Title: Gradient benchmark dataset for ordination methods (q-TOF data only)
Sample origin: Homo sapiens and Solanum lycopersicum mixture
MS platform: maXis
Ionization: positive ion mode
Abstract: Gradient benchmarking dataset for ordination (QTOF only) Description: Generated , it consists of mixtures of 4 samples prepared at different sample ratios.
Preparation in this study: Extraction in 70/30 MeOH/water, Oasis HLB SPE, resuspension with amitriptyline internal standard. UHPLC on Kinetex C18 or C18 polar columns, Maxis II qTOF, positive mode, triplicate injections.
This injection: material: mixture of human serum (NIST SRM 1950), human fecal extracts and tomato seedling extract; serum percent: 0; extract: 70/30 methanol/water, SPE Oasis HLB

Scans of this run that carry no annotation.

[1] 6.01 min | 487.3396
* 487.3401/999
* 178.0521/169
* 485.3286/102
* 472.3071/96
* 152.0723/91
* 155.0172/90
* 300.2649/88
* 131.0872/85
* 337.2752/78
* 139.1148/77
* 187.1516/75
* 159.1163/68
* 299.2553/66
* 173.1394/64
* 235.0844/63
* 176.0742/60
* 153.0450/59
* 221.1607/59
* 124.0768/57
* 196.0606/55
* 241.1939/54
* 425.1609/54

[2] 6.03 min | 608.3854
* 286.1504/999
* 335.1254/559
* 273.1460/309
* 199.1199/223
* 287.1578/160
* 182.0939/126
* 171.1247/110
* 336.1278/88
* 606.4505/79
* 100.0875/65
* 158.0938/56
* 217.1335/56
* 189.1650/53
* 201.1664/49
* 95.0627/49
* 274.1511/44
* 225.1082/43
* 268.1382/42
* 157.1016/41
* 139.0865/41
* 227.1223/39
* 303.1709/39

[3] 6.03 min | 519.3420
* 264.2692/999
* 141.0680/921
* 184.0754/690
* 519.3428/674
* 517.3833/313
* 449.2532/308
* 517.3525/298
* 417.3096/267
* 252.2673/228
* 265.2733/180
* 202.0177/160
* 431.2479/113
* 450.2582/101
* 104.1059/93
* 174.0208/92
* 142.0695/80
* 282.2816/75
* 156.0106/75
* 264.2345/63
* 432.2540/61
* 191.0488/54
* 107.0854/51

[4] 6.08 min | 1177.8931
* 357.2787/999
* 358.2820/254
* 375.2892/171
* 785.5920/113
* 339.2682/58
* 786.5952/56
* 376.2927/42

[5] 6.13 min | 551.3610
* 180.1027/999
* 136.1130/204
* 181.1061/101
* 259.1803/93
* 426.2734/37

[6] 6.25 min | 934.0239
* 187.1092/999
* 500.2146/287
* 387.1329/204
* 209.0942/187
* 613.3015/154
* 472.2175/112
* 499.2860/110
* 188.1096/107
* 129.1025/100
* 298.1392/100
* 684.3369/83
* 242.1870/81
* 290.0804/68
* 316.1484/61
* 720.3496/54
* 614.3099/53
* 501.2177/53
* 228.1342/52
* 513.3036/50
* 826.4071/48
* 612.3694/46
* 214.1214/46

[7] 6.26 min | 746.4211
* 435.2707/999
* 436.2747/295
* 187.1086/181
* 413.2615/83
* 333.2401/43
* 136.0773/41
* 435.1922/40
* 209.0924/40
* 414.2670/38
* 437.2721/38
* 84.0815/37
* 295.1453/34
* 432.2365/34
* 195.1149/32

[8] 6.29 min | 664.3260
* 285.1844/999
* 331.1907/784
* 334.1406/724
* 337.2335/379
* 286.1893/369
* 267.1749/306
* 332.1939/236
* 303.1970/193
* 215.1075/178
* 335.1430/150
* 353.1788/136
* 268.1771/126
* 243.1400/121
* 289.1406/91
* 333.1994/90
* 191.1110/82
* 335.2241/70
* 337.1082/67
* 275.1248/65
* 336.1522/63
* 304.1987/61
* 244.1478/55

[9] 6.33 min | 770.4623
* 299.2581/999
* 440.2752/224
* 300.2623/211
* 441.2801/102
* 443.2751/75
* 331.1909/57
* 379.2253/55
* 441.3325/53
* 268.2639/51
* 622.0336/46
* 422.2637/37
* 393.2584/34
* 301.2701/33
* 155.0151/31
* 216.0649/31
* 285.1882/31

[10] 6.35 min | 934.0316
* 484.2210/999
* 371.1382/911
* 187.1072/646
* 597.3049/505
* 456.2271/326
* 485.2275/280
* 171.1129/237
* 598.3105/220
* 343.1443/217
* 299.2588/208
* 372.1401/207
* 203.1419/185
* 143.1181/182
* 274.0857/179
* 737.3633/152
* 211.1435/144
* 260.1630/140
* 228.1367/137
* 684.3391/136
* 341.2186/133
* 324.2285/128
* 666.3235/119

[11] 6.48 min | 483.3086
* 483.3076/999
* 333.2410/297
* 151.0742/95
* 233.1531/94
* 165.0956/89
* 334.2542/82
* 184.0712/76
* 187.1524/69
* 324.2944/67
* 191.1107/67
* 325.2889/42
* 201.1661/42
* 149.0992/41
* 207.1337/40
* 355.2682/39
* 166.0966/38
* 337.2440/38
* 133.1038/38
* 135.1189/37
* 191.1887/34
* 214.1704/33
* 293.0155/32

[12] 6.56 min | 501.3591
* 501.3517/999
* 457.2258/373
* 337.2714/334
* 499.3321/169
* 195.0002/104
* 458.2385/92
* 203.0722/83
* 338.2805/66
* 313.2729/61
* 337.2247/52
* 439.2120/51
* 146.0048/50
* 132.0882/50
* 189.1285/50
* 335.2538/47
* 251.1326/44
* 109.0979/43
* 260.0486/43
* 184.0722/40
* 168.0984/40
* 377.2671/36
* 498.3866/35

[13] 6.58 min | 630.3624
* 162.0774/999
* 155.0121/979
* 98.9856/275
* 229.0458/243
* 163.0842/163
* 173.0222/160
* 349.2332/109
* 144.0704/105
* 565.2949/80
* 469.2871/56
* 127.0212/55
* 265.0721/54
* 184.0521/52
* 223.0795/51
* 254.1191/49
* 461.2008/49
* 202.1297/48
* 491.2119/47
* 133.0737/47
* 133.1028/44
* 343.1181/44
* 384.3132/44

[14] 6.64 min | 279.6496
* 184.0750/999
* 216.9784/547
* 104.1081/522
* 190.9641/488
* 198.9703/308
* 172.9520/253
* 125.0019/220
* 154.9419/210
* 228.9805/204
* 112.9934/175
* 180.9601/155
* 86.0993/139
* 162.9473/109
* 149.0144/101
* 130.9997/99
* 136.9326/90
* 201.0458/82
* 105.1102/76
* 210.9663/70
* 105.0722/63
* 118.9226/57
* 192.9598/57

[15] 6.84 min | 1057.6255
* 1057.6248/999
* 155.0748/39
* 184.0763/33
* 541.3066/33
* 187.1495/29
* 340.2968/25
* 423.2773/24
* 249.1475/24
* 454.2947/23
* 213.1106/21
* 147.1203/19
* 1055.1067/19
* 282.2723/19

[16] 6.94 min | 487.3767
* 487.3775/999
* 184.0746/194
* 275.1532/128
* 257.1415/96
* 313.2723/63
* 356.2928/58
* 100.0782/54
* 196.0619/54
* 314.2719/50
* 472.3152/46
* 209.0863/45
* 485.3198/41
* 149.0932/39
* 185.0809/36
* 280.3100/34
* 313.2362/34
* 160.1265/34
* 484.3817/33
* 105.0591/32
* 245.1068/32
* 311.2067/31

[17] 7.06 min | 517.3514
* 459.2483/999
* 517.3492/655
* 104.1080/282
* 313.2712/217
* 460.2542/209
* 156.1390/158
* 146.9820/150
* 184.0777/114
* 515.3681/94
* 286.0256/90
* 478.3323/60
* 415.2279/56
* 314.2795/51
* 515.2769/34
* 287.0280/32
* 460.2026/32

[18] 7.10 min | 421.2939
* 421.2912/999
* 165.0922/324
* 128.0726/311
* 191.1077/198
* 146.0843/188
* 403.3702/155
* 177.0906/152
* 135.0788/149
* 419.2844/141
* 151.0738/122
* 156.0772/88
* 107.0880/82
* 386.3497/79
* 192.1161/75
* 110.0674/73
* 152.0785/71
* 189.1259/71
* 385.3484/68
* 173.1311/64
* 131.0888/63
* 93.0718/61
* 384.3277/60

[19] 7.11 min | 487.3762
* 313.2737/999
* 487.3762/471
* 314.2781/269
* 155.0118/138
* 98.9858/96
* 173.0227/61
* 239.2400/60
* 315.2797/38
* 257.2485/33

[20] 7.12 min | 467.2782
* 149.0973/999
* 189.1283/739
* 313.2749/206
* 155.0127/202
* 190.1307/143
* 175.1149/124
* 150.1023/120
* 203.1421/100
* 174.1042/59
* 121.1040/53
* 314.2797/45
* 98.9851/38
* 411.3615/32

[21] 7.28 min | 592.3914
* 217.1305/999
* 592.3887/646
* 199.1199/248
* 182.0913/131
* 200.1054/111
* 320.1423/93
* 218.1336/76
* 261.0939/71
* 158.0826/60
* 157.0965/60
* 115.0866/47
* 112.0884/43
* 242.1610/39

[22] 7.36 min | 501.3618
* 501.3558/999
* 459.2463/482
* 339.2879/241
* 337.2711/233
* 499.3749/162
* 499.3402/93
* 195.0042/87
* 460.2453/82
* 415.3134/69
* 338.2779/69
* 379.2734/65
* 441.2390/59
* 165.0914/38
* 459.1724/33
* 380.2901/33
* 476.2227/33
* 285.2197/30
* 498.3871/29
* 149.1352/25
* 151.0762/25
* 340.2730/24
* 105.0699/23

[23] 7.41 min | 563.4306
* 293.2095/999
* 294.2135/373
* 561.3297/127
* 485.3612/106
* 485.1615/62
* 467.3376/61
* 295.1182/60
* 327.1857/60
* 163.1176/57
* 165.0931/56
* 293.1637/56
* 156.0768/55
* 325.1033/54

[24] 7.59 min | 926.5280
* 484.2211/999
* 371.1415/799
* 597.3071/528
* 485.2255/341
* 456.2302/283
* 343.1459/253
* 171.1125/208
* 739.3862/206
* 668.3392/193
* 372.1432/181
* 143.1196/173
* 274.0870/168
* 313.1839/168
* 211.1456/165
* 513.2957/143
* 598.3035/141
* 669.3514/138
* 740.3790/133
* 486.2303/126
* 811.4136/114
* 584.3434/109
* 203.1382/103

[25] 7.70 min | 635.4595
* 355.2163/999
* 337.2065/544
* 356.2204/222
* 338.2089/143
* 339.1953/95
* 243.0898/56
* 373.2230/56
* 319.1905/54
* 317.2019/54
* 378.2339/54
* 353.1754/40
* 261.1015/40
* 167.0976/39
* 335.2624/38
* 175.1573/34
* 351.1815/33
* 122.0722/32

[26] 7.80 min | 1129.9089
* 359.2936/999
* 341.2850/310
* 360.2982/296
* 323.2753/168
* 249.1862/83
* 195.1387/67
* 342.2858/56
* 149.1312/54
* 263.2027/53
* 163.1478/48
* 377.3036/48
* 177.1644/48
* 135.1171/46
* 223.1700/42
* 245.2259/42
* 324.2770/42
* 191.1821/38
* 155.0724/37
* 209.1556/35
* 237.1865/35
* 235.1753/34
* 205.1958/33

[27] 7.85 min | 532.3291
* 372.2536/999
* 354.2430/319
* 373.2571/300
* 242.1168/158
* 166.0518/96
* 355.2477/59
* 260.1292/53
* 192.0681/42
* 121.1013/42
* 529.3367/40
* 374.2597/36
* 135.1185/33
* 148.0449/31

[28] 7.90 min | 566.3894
* 165.0923/999
* 427.3572/116
* 166.0963/111
* 205.1231/65
* 428.3612/45
* 191.1069/44
* 177.0936/42

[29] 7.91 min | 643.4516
* 317.2106/999
* 349.2318/277
* 318.2119/183
* 367.1506/118
* 337.2067/82
* 350.2396/72
* 334.1612/52
* 152.0812/51
* 351.1428/49
* 349.1385/48
* 227.0228/47
* 318.1763/44
* 133.9625/43
* 171.1146/43
* 137.0606/41
* 348.1350/41
* 407.9642/40
* 192.0746/39
* 285.0919/39

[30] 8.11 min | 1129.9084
* 359.2944/999
* 360.2979/255
* 341.2842/139
* 323.2738/43
* 342.2876/34
* 195.1394/32
* 249.1855/32
* 361.3018/30

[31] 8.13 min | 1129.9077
* 359.2944/999
* 360.2978/257
* 341.2840/150
* 323.2737/52
* 195.1391/37
* 342.2875/37
* 249.1861/34
* 209.1552/31
* 263.2017/30

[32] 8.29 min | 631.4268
* 353.2000/999
* 335.1903/248
* 354.2032/217
* 371.2127/141
* 271.1235/135
* 319.2274/98
* 269.1068/89
* 336.1952/75
* 253.1135/50
* 631.4273/41
* 287.1188/36
* 376.2162/31

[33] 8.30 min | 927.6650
* 353.1994/999
* 631.4253/627
* 632.4278/198
* 354.2058/193
* 335.1895/149
* 371.2100/137
* 633.4285/88
* 376.2204/53
* 336.1928/46
* 271.1223/41

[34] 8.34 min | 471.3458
* 471.3453/999
* 321.2775/288
* 152.0730/173
* 196.0629/147
* 322.2794/99
* 134.0615/96
* 147.1163/74
* 165.0955/68
* 469.3385/52
* 173.1320/51
* 205.1176/46
* 121.1021/45
* 255.2137/43
* 321.2407/43
* 185.0848/40
* 127.0343/40
* 152.9862/40
* 180.1067/39
* 368.3119/38
* 151.1443/38
* 217.1215/38
* 469.2600/37

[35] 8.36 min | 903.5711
* 903.5664/999
* 471.3431/17
* 248.2133/13
* 391.2460/13
* 557.3334/12
* 214.9909/10
* 155.0650/10
* 470.3315/9
* 549.3689/9
* 374.3143/9
* 531.7731/9
* 676.4043/9
* 899.6000/9
* 487.3759/8

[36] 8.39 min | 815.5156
* 815.5128/999
* 391.2469/10
* 407.2054/7
* 247.2065/6
* 347.1866/6
* 365.2082/6
* 385.2308/5
* 447.3034/5

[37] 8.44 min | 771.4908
* 771.4833/999
* 397.2706/863
* 398.2739/234
* 399.2745/36
* 357.2814/29
* 449.2588/27

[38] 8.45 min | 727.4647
* 727.4581/999
* 389.2325/22
* 357.2807/21
* 357.2458/14
* 369.1818/11
* 184.0743/11
* 287.1454/8
* 135.1186/8
* 449.2509/8
* 247.2034/7
* 337.1740/7
* 361.2667/7
* 391.2404/7
* 165.0962/7
* 431.2079/6
* 353.1952/6
* 355.1870/6
* 701.5123/6
* 393.2651/6
* 390.2299/6
* 163.1461/6
* 307.1248/6

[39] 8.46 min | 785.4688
* 785.4630/999
* 449.2573/70
* 184.0738/57
* 751.5127/14
* 727.4647/13
* 487.3310/11
* 431.2502/11
* 727.4376/10
* 783.5091/10
* 186.0833/9
* 413.2357/8
* 414.2978/8
* 782.5659/7
* 361.2758/7
* 450.2563/7
* 472.2751/7
* 782.3046/6
* 185.0770/6
* 457.3267/6
* 291.2343/6
* 247.1783/5
* 351.2507/5

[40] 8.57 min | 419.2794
* 419.2760/999
* 136.0399/164
* 152.0340/41
* 293.1360/35
* 339.2240/31
* 317.2430/31
* 137.0435/31
* 400.2834/24
* 154.0515/20
* 236.0876/20
* 218.0793/19
* 359.2533/17
* 109.1009/17
* 232.0970/17
* 121.0631/17
* 334.1940/13
* 357.2301/13
* 341.2470/12
* 147.1161/11
* 257.2291/11
* 340.2300/11
* 220.0983/11

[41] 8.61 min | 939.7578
* 639.4863/999
* 357.2314/450
* 640.4894/378
* 375.2414/151
* 339.2203/131
* 641.4916/93
* 358.2346/81

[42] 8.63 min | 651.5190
* 351.2504/999
* 352.2542/202
* 323.2558/115

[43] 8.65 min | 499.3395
* 499.3370/999
* 335.2552/627
* 481.3282/286
* 336.2610/151
* 317.2473/76
* 480.3173/76
* 482.3308/65
* 187.0757/28
* 497.3300/26
* 147.0912/21
* 265.1776/20

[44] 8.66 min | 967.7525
* 667.4808/999
* 357.2314/557
* 668.4837/387
* 639.4855/293
* 375.2411/226
* 339.2218/121
* 358.2341/115
* 640.4882/105
* 669.4843/102
* 340.2234/38

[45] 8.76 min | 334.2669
* 240.2705/999
* 91.0551/650
* 332.3313/593
* 241.2688/188
* 295.1961/164
* 98.9767/151
* 92.0586/56
* 121.1043/43
* 97.1017/36
* 105.0708/33
* 138.1097/33
* 116.9879/31
* 313.2102/30
* 287.1891/30

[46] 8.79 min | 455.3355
* 455.3338/999
* 115.0382/286
* 149.0965/110
* 199.0727/67
* 140.0718/52
* 321.2683/49
* 201.1651/48
* 148.9946/46
* 109.1059/46
* 173.1085/43
* 355.2081/43
* 203.1767/42
* 251.0871/42
* 313.1622/41
* 105.0682/40
* 187.1446/40
* 121.1072/39
* 137.1006/39
* 99.0462/38
* 215.1782/38
* 219.0459/37
* 386.8915/37

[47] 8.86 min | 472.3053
* 196.0615/999
* 178.0505/465
* 472.3058/162
* 197.0648/102
* 372.2556/90
* 160.0409/71
* 153.0404/60
* 238.0711/53
* 316.2982/53
* 132.0440/48
* 134.0585/45
* 220.0617/45
* 454.2928/40
* 317.3078/32
* 469.3345/31

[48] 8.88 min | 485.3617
* 485.3588/999
* 321.2765/315
* 322.2792/71
* 483.3415/20
* 187.0372/16
* 187.0716/14
* 323.2897/10
* 319.2629/10

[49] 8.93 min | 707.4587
* 707.4520/999
* 184.0738/80
* 412.2618/66
* 622.0195/61
* 213.1250/46
* 155.0743/43
* 359.2528/42
* 417.2700/39
* 447.2062/32
* 84.0795/31
* 313.3091/31
* 582.6144/31
* 325.2174/31
* 649.3954/31

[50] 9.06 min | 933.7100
* 635.4543/999
* 636.4584/371
* 355.2155/257
* 373.2261/110
* 637.4603/81
* 337.2052/54
* 356.2184/46

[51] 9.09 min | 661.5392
* 321.2401/999
* 322.2436/174
* 363.2870/158
* 364.2915/35

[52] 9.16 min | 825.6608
* 485.3577/999
* 486.3654/305
* 484.3505/116
* 165.0913/79
* 487.3620/62
* 363.2874/52
* 364.3293/48
* 478.2747/33
* 121.0988/30

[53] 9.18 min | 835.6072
* 485.3575/999
* 373.2345/521
* 486.3611/291
* 484.3497/232
* 374.2368/115
* 487.3610/47

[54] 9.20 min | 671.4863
* 373.2349/999
* 374.2395/172
* 321.2384/171
* 375.2451/41
* 125.0211/33

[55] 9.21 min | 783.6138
* 485.3579/999
* 484.3511/646
* 184.0745/360
* 486.3636/305
* 321.2796/82
* 483.3433/57
* 487.3649/48
* 321.2372/44
* 471.3445/33

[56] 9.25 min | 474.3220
* 196.0613/999
* 178.0506/607
* 160.0405/122
* 197.0641/96
* 134.0605/67
* 179.0539/51
* 153.0436/44
* 132.0433/31

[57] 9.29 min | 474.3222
* 196.0612/999
* 178.0510/655
* 160.0407/161
* 134.0612/99
* 197.0645/98
* 153.0431/62
* 179.0539/54
* 132.0454/35

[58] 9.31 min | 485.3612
* 485.3587/999
* 321.2765/279
* 322.2802/99
* 316.2974/20
* 187.0730/15
* 165.0954/13
* 483.3444/13
* 317.3066/11

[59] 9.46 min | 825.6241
* 471.3434/999
* 472.3465/344
* 376.3175/253
* 377.3233/63
* 377.2664/61
* 473.3479/52
* 470.3342/46

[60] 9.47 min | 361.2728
* 361.2699/999
* 98.9760/238
* 134.9966/59
* 116.9877/53
* 189.1117/37
* 335.2261/36
* 161.1092/31
* 109.1051/30
* 359.3486/29
* 95.0886/28
* 168.1186/27
* 263.0737/27
* 180.1141/26
* 198.1273/26
* 149.1350/25
* 189.1406/25
* 336.2403/24
* 277.0986/24
* 102.9707/22
* 178.1241/21

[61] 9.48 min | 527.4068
* 189.1230/999
* 198.1284/794
* 358.2623/528
* 377.2349/358
* 358.7656/233
* 98.9758/207
* 359.2661/115
* 378.2376/102
* 335.2275/77
* 321.2773/75
* 134.9981/55
* 190.1257/51
* 180.1171/45
* 116.9861/42
* 135.1176/33
* 149.1315/33

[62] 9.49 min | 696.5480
* 361.2716/999
* 358.2637/866
* 358.7655/392
* 198.1288/305
* 189.1232/169
* 359.2668/103
* 362.2745/96
* 377.2360/75

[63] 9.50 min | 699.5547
* 361.2708/999
* 358.2634/293
* 362.2745/220
* 358.7653/169
* 198.1285/100
* 189.1230/59
* 359.2667/57
